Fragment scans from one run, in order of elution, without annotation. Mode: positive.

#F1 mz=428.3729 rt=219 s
| m/z | abundance |
| :-: | :-: |
| 59.0622 | 2 |
| 88.1134 | 8 |
| 428.3709 | 100 |

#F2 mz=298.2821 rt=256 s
| m/z | abundance |
| :-: | :-: |
| 248.2395 | 19 |
| 256.1281 | 12 |
| 256.9677 | 19 |
| 266.2431 | 19 |
| 266.2546 | 19 |
| 266.2592 | 12 |
| 270.1535 | 6 |
| 280.9226 | 6 |
| 281.1761 | 6 |
| 281.1950 | 6 |
| 281.2472 | 6 |
| 281.2780 | 6 |
| 282.0628 | 6 |
| 298.2805 | 100 |

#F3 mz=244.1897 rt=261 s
| m/z | abundance |
| :-: | :-: |
| 57.0706 | 6 |
| 97.0996 | 12 |
| 121.1005 | 12 |
| 163.1444 | 12 |
| 173.1299 | 12 |
| 181.1553 | 19 |
| 188.1492 | 12 |
| 199.9071 | 6 |
| 203.0698 | 6 |
| 203.1041 | 6 |
| 208.1733 | 6 |
| 209.1570 | 6 |
| 209.1856 | 6 |
| 226.1737 | 6 |
| 226.1780 | 19 |
| 227.1565 | 19 |
| 227.1607 | 31 |
| 227.1671 | 37 |
| 227.1714 | 19 |
| 227.2012 | 6 |
| 244.1914 | 100 |

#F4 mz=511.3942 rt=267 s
| m/z | abundance |
| :-: | :-: |
| 104.1106 | 5 |
| 105.1092 | 5 |
| 423.9787 | 5 |
| 425.1781 | 5 |
| 426.1809 | 5 |
| 429.2549 | 5 |
| 452.2712 | 5 |
| 453.3536 | 5 |
| 511.3898 | 100 |
| 511.3962 | 95 |

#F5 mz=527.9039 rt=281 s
| m/z | abundance |
| :-: | :-: |
| 310.1907 | 4 |
| 518.8907 | 4 |
| 519.3769 | 9 |
| 519.3865 | 18 |
| 519.3962 | 18 |
| 519.4123 | 7 |
| 519.8954 | 4 |
| 527.8961 | 100 |
| 527.9058 | 56 |

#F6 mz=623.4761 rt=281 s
| m/z | abundance |
| :-: | :-: |
| 59.0610 | 11 |
| 59.0653 | 11 |
| 623.4693 | 100 |
| 623.4799 | 45 |

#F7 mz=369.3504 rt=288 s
| m/z | abundance |
| :-: | :-: |
| 59.0612 | 9 |
| 161.1294 | 4 |
| 369.3469 | 69 |
| 369.3550 | 100 |

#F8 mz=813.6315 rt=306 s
| m/z | abundance |
| :-: | :-: |
| 370.8481 | 5 |
| 813.6226 | 100 |
| 813.6387 | 85 |

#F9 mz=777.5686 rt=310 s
| m/z | abundance |
| :-: | :-: |
| 382.7996 | 4 |
| 585.7648 | 4 |
| 717.7988 | 4 |
| 717.9162 | 4 |
| 718.0601 | 4 |
| 728.5590 | 7 |
| 728.6124 | 7 |
| 777.5569 | 61 |
| 777.5648 | 100 |
| 777.5727 | 70 |

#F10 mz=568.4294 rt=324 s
| m/z | abundance |
| :-: | :-: |
| 327.1944 | 5 |
| 362.2536 | 5 |
| 476.3664 | 11 |
| 551.4213 | 5 |
| 551.4645 | 8 |
| 568.4214 | 100 |
| 568.4315 | 66 |

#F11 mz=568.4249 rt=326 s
| m/z | abundance |
| :-: | :-: |
| 59.0655 | 7 |
| 476.3727 | 15 |
| 551.4414 | 23 |
| 551.4680 | 23 |
| 568.4182 | 85 |
| 568.4249 | 100 |

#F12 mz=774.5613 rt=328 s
| m/z | abundance |
| :-: | :-: |
| 756.5285 | 22 |
| 756.5402 | 78 |
| 756.5518 | 99 |
| 756.5713 | 57 |
| 756.5829 | 42 |
| 774.5498 | 78 |
| 774.5576 | 100 |

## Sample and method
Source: Homo sapiens
Preparation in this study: Plasma lipid extraction; UPLC (ACQUITY H-Class) coupled to TripleTOF 5600 mass spectrometer.
Study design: Plasma lipidomics of women with cervical intraepithelial neoplasia grades 1 and 2/3, cervical cancer, and healthy controls. The study asks how plasma lipids change along progression from normal to precancer to cancer.
Material: plasma
Clinical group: cervical cancer
Study: Comparable plasma lipid changes in patients with high-grade cervical intraepithelial neoplasia and patients with cervical cancer
